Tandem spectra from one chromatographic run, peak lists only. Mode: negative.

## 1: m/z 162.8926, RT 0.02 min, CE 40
91.0175 1
92.9941 4
116.9196 3
118.9231 1
118.9914 2
119.0125 1
119.0490 1
135.0441 1
142.9920 2
145.8893 7
162.8925 100

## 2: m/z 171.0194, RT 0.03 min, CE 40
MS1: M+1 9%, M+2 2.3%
61.9869 5
82.9923 3
92.9942 9
102.9986 2
104.9941 9
125.8912 6
127.0743 3
130.9934 3
142.9914 5
151.0001 2
166.8242 2
166.8402 2
171.0191 100

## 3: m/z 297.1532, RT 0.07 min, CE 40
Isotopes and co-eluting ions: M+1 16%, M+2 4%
112.9842 2
183.0112 47
184.0186 2
197.0270 3
228.9883 3
297.1528 100

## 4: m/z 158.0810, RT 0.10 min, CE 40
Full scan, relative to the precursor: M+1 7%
58.0284 21
98.0595 4
114.0912 7
115.9194 100
116.0704 25
140.0705 5
141.8888 5
158.0813 12

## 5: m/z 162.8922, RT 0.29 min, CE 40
92.9943 5
94.9926 1
116.9197 4
118.9915 1
135.0440 1
142.9916 3
145.8893 5
162.8926 100

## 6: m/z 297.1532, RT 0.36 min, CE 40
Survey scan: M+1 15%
183.0112 50
184.0190 4
197.0269 6
216.0103 3
228.9898 2
256.9843 4
276.9901 3
294.7215 2
297.1531 100

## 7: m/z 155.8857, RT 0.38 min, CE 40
58.0282 3
84.0439 3
139.8909 9
155.8860 100

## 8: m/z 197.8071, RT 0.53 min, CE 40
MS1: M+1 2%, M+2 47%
160.8413 37
162.8382 100
197.8074 51

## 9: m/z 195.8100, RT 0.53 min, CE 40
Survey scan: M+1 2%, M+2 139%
160.8412 100
195.8104 36

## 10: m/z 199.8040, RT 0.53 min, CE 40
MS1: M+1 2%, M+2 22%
162.8382 100
164.8352 92
199.8044 71

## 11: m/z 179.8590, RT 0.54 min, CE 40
61.9868 14
69.6676 9
69.6708 8
77.3690 6
112.0501 9
148.2122 6
179.8587 100

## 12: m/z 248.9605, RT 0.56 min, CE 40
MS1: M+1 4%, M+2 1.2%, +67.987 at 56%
112.9843 100

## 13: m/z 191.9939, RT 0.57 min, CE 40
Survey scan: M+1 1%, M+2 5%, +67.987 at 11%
79.9558 16
124.0061 100
148.8996 5
164.8948 5

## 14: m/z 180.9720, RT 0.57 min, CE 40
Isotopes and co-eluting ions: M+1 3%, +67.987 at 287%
79.0174 18
79.9558 4
80.9636 6
107.0126 11
109.0282 4
112.9843 100
125.0231 26
135.0076 45
153.0182 15
163.8867 28
164.8945 11

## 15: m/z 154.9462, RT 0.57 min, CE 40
65.0559 4
67.0174 4
69.9438 4
69.9470 5
111.0799 5
122.8939 10
154.9463 100

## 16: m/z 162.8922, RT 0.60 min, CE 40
58.9931 5
92.9941 1
116.9198 1
118.9243 1
131.0122 2
142.9909 1
145.8895 6
162.8924 100

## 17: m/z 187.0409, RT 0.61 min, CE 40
115.0195 13
125.0959 26
142.8971 97
143.8978 38
158.8921 100
158.9184 5
159.8929 37
187.0409 15

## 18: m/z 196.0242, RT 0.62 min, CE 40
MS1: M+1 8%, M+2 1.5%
61.9868 11
79.0173 5
107.0127 5
125.0229 18
135.0077 32
153.0180 14
181.0008 100
191.8806 4
196.0249 26

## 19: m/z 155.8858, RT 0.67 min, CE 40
58.0283 2
84.0439 2
92.0129 1
99.9879 1
127.9825 2
136.8483 1
139.8909 9
155.8860 100

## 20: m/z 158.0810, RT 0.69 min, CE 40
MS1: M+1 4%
58.0283 19
99.9244 5
102.9873 47
114.0911 7
115.9194 100
116.0704 24
130.9824 57
140.0708 5
141.8893 7
158.0814 9

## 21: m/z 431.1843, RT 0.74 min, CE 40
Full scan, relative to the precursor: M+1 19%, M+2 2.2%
78.9573 36
82.9450 5
148.9997 22
205.1595 25
355.1692 100
385.1789 65
403.1899 6
431.1843 55

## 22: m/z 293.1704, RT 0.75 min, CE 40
71.0123 8
177.0911 6
192.1148 8
205.1228 9
220.1467 54
221.1544 100
236.1055 77

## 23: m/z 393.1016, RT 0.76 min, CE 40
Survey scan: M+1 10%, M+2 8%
99.9243 100
115.9195 12
116.9272 31
171.9458 25
393.1026 55

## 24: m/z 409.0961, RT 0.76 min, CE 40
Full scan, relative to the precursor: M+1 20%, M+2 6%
70.0573 6
99.9243 100
115.9193 100
116.9271 34
156.9585 5
229.1606 10
231.1756 82
257.1555 18
315.1063 12
347.0975 5
359.0970 32
377.1070 46
409.0971 37

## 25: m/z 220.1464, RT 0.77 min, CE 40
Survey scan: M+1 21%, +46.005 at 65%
61.9866 4
99.9242 4
127.8882 7
143.8978 29
144.8964 10
148.0517 12
158.8853 16
159.8934 39
160.8920 14
173.8812 9
187.8880 9
188.8868 3
205.1230 30
215.8460 7
220.1466 100

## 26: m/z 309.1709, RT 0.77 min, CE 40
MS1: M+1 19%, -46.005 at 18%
61.9868 16
79.9558 10
96.9586 90
101.0596 8
118.9225 10
130.9823 15
151.0761 7
158.9771 7
162.1042 13
179.1068 20
183.0108 10
183.1389 9
204.9892 16
209.1547 9
219.1758 17
240.9912 8
268.9839 10
309.1749 100

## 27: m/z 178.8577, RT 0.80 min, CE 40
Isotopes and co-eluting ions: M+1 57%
90.9966 7
92.9942 2
102.9281 1
116.9196 3
130.9918 2
134.9869 6
138.9811 1
150.9528 1
151.0754 2
161.8847 26
162.8923 12
178.8577 100

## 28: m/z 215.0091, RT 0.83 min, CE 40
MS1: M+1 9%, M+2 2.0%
69.0173 2
114.9324 1
115.9195 1
128.9944 1
144.0080 14
166.9911 1
171.0193 3
172.0030 2
182.8594 22
194.9870 1
197.8560 2
215.0096 100

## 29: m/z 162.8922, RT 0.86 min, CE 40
91.0174 1
92.9943 5
116.9194 2
116.9274 1
118.9229 3
118.9912 1
119.0485 1
142.9238 2
142.9915 2
145.8895 6
162.8925 100

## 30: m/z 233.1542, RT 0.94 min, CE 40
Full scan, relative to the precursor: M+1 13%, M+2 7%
103.0280 1
116.9944 5
152.9938 2
158.8918 5
159.8938 2
164.9953 2
172.9849 2
188.1010 2
200.9401 4
204.9888 2
212.9975 5
233.1547 100

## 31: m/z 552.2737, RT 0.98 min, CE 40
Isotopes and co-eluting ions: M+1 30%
59.0123 11
78.9575 53
126.8792 4
140.0109 27
196.0374 14
224.0677 5
229.1965 9
242.0425 11
283.2427 44
327.2333 100
361.1132 5

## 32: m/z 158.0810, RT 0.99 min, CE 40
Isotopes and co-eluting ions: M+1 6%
58.0283 17
102.9873 6
114.0911 5
115.9193 100
116.0704 20
116.9274 4
130.9826 6
140.0705 5
158.0812 10

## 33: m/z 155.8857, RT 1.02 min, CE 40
58.0282 2
84.0441 3
113.0505 1
139.8908 9
155.8860 100

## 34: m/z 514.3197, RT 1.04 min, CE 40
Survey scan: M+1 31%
78.9576 6
152.9949 6
158.0271 4
281.2483 100
514.3187 19

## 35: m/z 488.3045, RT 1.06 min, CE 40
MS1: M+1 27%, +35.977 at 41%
78.9576 18
152.9946 17
158.0262 10
183.0115 6
255.2334 100
339.2020 12
363.0201 4
488.3055 60

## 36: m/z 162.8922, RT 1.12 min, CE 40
68.9943 1
92.9943 6
116.9196 3
116.9271 1
118.9229 2
118.9910 1
119.0125 1
135.0446 1
142.9236 1
142.9918 2
145.8895 6
162.8925 100

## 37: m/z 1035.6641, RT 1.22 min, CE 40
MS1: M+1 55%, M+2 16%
78.9575 15
224.0689 7
255.2332 90
480.3095 100
540.3287 6

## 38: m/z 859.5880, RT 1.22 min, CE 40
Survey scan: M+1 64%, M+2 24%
115.9194 100
158.9745 25

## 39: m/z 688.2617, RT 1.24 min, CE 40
78.9574 11
89.9242 9
90.9320 100
146.9222 23
192.9285 21
277.0480 8
353.8162 7
390.6638 7
604.8214 8

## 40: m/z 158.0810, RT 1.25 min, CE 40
58.0283 20
114.0911 6
115.9194 100
116.0704 21
140.0706 5
158.0814 8

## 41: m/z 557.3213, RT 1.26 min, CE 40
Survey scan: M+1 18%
61.9868 100

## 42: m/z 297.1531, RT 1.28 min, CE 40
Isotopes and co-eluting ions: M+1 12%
183.0113 54
197.0274 4
216.0094 3
228.9902 3
256.9832 4
276.9892 3
297.1527 100

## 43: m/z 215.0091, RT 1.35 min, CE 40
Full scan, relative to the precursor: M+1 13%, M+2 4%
99.9239 1
116.9271 1
116.9941 1
128.9941 1
144.0080 13
166.9916 3
171.0188 3
171.1001 1
172.0034 2
182.8590 19
194.9871 2
195.0058 1
197.8554 2
215.0097 100

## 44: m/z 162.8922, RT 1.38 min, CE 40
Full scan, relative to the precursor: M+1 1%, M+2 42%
68.9942 1
91.0176 1
92.9944 7
116.9196 3
116.9269 1
118.9230 2
118.9916 2
142.9237 1
142.9918 4
145.8897 6
162.8926 100

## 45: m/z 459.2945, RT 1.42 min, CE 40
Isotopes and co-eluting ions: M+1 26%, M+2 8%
128.0267 2
188.0682 2
204.8696 2
287.0753 4
348.9867 2
359.1700 10
373.1852 47
399.3534 2
406.1834 6
459.2942 100

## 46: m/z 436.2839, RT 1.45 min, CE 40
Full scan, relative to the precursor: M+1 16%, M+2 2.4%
78.9575 100
121.9998 4
140.0105 26
196.0372 27
239.2383 25
436.2837 93

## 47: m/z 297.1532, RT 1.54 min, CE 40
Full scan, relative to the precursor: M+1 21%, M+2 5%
183.0113 51
184.0187 2
197.0267 4
209.0030 2
228.9895 4
256.9855 3
297.1528 100

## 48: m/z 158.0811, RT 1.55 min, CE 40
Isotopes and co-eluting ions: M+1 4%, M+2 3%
58.0283 23
114.0912 7
115.9194 100
116.0704 28
140.0703 6
141.8893 5
158.0813 12

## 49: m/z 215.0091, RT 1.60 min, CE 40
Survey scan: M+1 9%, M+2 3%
99.0347 1
114.9326 1
116.9269 2
116.9942 2
128.9944 1
144.0081 16
166.9911 2
171.0192 3
172.0027 2
178.1001 1
182.8584 21
194.9869 2
197.8557 3
215.0097 100

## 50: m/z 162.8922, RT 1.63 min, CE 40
91.0172 1
92.9942 4
116.9194 3
116.9268 1
118.9230 1
118.9914 1
119.0491 1
142.9237 1
142.9913 3
145.8897 6
156.9839 1
162.8926 100

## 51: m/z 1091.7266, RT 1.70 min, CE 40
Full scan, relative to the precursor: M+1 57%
78.9575 12
224.0692 7
283.2640 87
508.3404 100
568.3658 6

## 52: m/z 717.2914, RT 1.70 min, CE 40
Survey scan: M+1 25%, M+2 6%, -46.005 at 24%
78.9575 46
89.9237 15
90.9222 26
90.9320 91
91.9302 78
93.9457 25
97.9919 15
109.9403 18
146.9226 19
149.9357 100
150.8043 14
192.9284 17
193.9266 33
500.3938 15
521.6212 16
567.2768 22
611.2640 31
678.3684 15

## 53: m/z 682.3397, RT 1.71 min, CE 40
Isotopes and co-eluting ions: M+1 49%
115.9194 100
158.9747 32

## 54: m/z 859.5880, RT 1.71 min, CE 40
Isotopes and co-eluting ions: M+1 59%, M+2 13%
115.9194 100
158.9746 24

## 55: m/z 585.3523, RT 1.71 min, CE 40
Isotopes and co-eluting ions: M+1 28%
61.9868 100

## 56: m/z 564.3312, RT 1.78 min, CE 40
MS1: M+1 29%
50.0374 5
78.9576 17
101.0230 100
156.0898 5
167.1321 6
205.8376 6
283.2647 31
480.3104 16

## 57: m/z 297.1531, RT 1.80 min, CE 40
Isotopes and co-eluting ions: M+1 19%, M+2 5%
183.0114 52
184.0197 3
197.0270 5
216.0100 4
228.9896 3
256.9843 2
276.9897 3
297.1527 100

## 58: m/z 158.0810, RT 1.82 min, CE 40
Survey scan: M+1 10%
58.0283 22
114.0908 7
115.9194 100
116.0704 23
140.0706 6
141.8892 5
158.0810 8

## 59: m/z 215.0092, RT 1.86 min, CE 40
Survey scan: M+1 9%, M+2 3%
69.0979 3
115.9194 1
116.9948 2
128.9948 2
138.8711 1
144.0079 15
166.9918 3
171.0187 4
171.1019 1
172.0034 2
182.8596 25
194.9877 2
197.8561 4
215.0096 100

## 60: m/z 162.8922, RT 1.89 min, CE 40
68.9943 1
87.9223 1
92.9943 9
94.9927 1
116.9198 5
118.9228 1
118.9911 3
142.9916 4
145.8895 6
162.8926 100

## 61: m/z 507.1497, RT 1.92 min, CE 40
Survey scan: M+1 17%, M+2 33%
145.8893 11
146.8975 36
160.9132 37
161.8831 14
162.8924 65
176.9086 9
177.8797 12
178.8879 19
188.9083 24
217.9208 10
218.9194 100
235.9313 5
236.9307 94
255.2334 18
475.1597 59

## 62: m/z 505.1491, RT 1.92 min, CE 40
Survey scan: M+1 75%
143.8880 4
144.8967 31
157.9139 6
158.9123 25
159.8835 16
159.8945 9
160.8919 55
174.9071 6
175.8787 8
176.8869 9
186.9076 19
215.9202 12
216.9187 100
233.9319 8
234.9299 64
255.2345 14
332.1874 4
473.1625 41

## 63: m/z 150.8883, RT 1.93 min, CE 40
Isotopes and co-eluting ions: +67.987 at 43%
118.8985 100
150.8886 14

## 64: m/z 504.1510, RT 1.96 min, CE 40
117.9284 23
157.9137 34
159.8934 69
215.9204 100
233.9311 99
255.2339 29
472.1613 41

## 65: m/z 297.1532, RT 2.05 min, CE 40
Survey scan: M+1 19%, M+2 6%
68.9941 3
183.0112 55
184.0184 4
197.0267 7
216.0096 4
228.9909 3
236.9973 2
256.9826 4
297.1529 100

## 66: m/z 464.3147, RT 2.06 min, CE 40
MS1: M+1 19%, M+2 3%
78.9575 100
140.0107 25
196.0375 23
267.2697 21
464.3144 86

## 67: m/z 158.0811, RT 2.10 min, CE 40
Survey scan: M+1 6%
58.0283 21
98.0596 4
114.0910 6
115.9194 100
116.0704 25
116.9272 5
140.0707 5
158.0813 10

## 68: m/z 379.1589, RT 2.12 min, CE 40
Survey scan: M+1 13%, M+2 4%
69.1020 4
99.9244 79
115.9194 42
116.9272 100
375.1283 4
379.1599 68

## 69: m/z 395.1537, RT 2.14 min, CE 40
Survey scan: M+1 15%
99.9243 34
115.9193 100
116.9274 9
277.2180 11
395.1542 86

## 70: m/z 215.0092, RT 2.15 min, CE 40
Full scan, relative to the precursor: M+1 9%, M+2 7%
114.9325 2
116.9272 3
116.9946 1
126.9985 1
128.9943 2
144.0078 15
166.9916 4
171.0192 2
171.1020 2
172.0031 2
182.8587 31
194.9871 5
195.0058 1
197.8561 4
215.0098 100

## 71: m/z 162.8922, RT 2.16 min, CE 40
91.0175 1
92.9944 6
116.9196 5
118.9232 1
118.9914 1
119.0493 1
142.9240 1
142.9920 3
145.8895 6
162.8926 100

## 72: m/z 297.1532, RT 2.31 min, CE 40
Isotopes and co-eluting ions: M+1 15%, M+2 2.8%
156.8941 2
183.0113 43
184.0193 2
197.0273 5
216.0097 2
228.9887 2
256.9835 2
297.1530 100

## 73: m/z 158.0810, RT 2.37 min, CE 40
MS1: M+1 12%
58.0284 21
98.0595 4
114.0910 7
115.9194 100
116.0704 27
116.9273 5
140.0705 7
141.8891 6
158.0814 12

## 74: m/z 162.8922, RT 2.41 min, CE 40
68.9941 1
92.9943 4
93.0330 1
116.9194 4
118.9231 1
118.9916 1
119.0489 1
135.0444 1
142.9240 1
142.9915 3
145.8894 5
162.8926 100

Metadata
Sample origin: Mus musculus
Mass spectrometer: Thermo Q Exactive Plus Orbitrap
Run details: method: negative ion mode, reversed phase C18; treatment: transverse aortic constriction; genotype: cardiomyocyte-specific Fgf21 knockout (aMHC-Cre); material: heart; time: 8 weeks post-surgery; surgery: TAC
Title: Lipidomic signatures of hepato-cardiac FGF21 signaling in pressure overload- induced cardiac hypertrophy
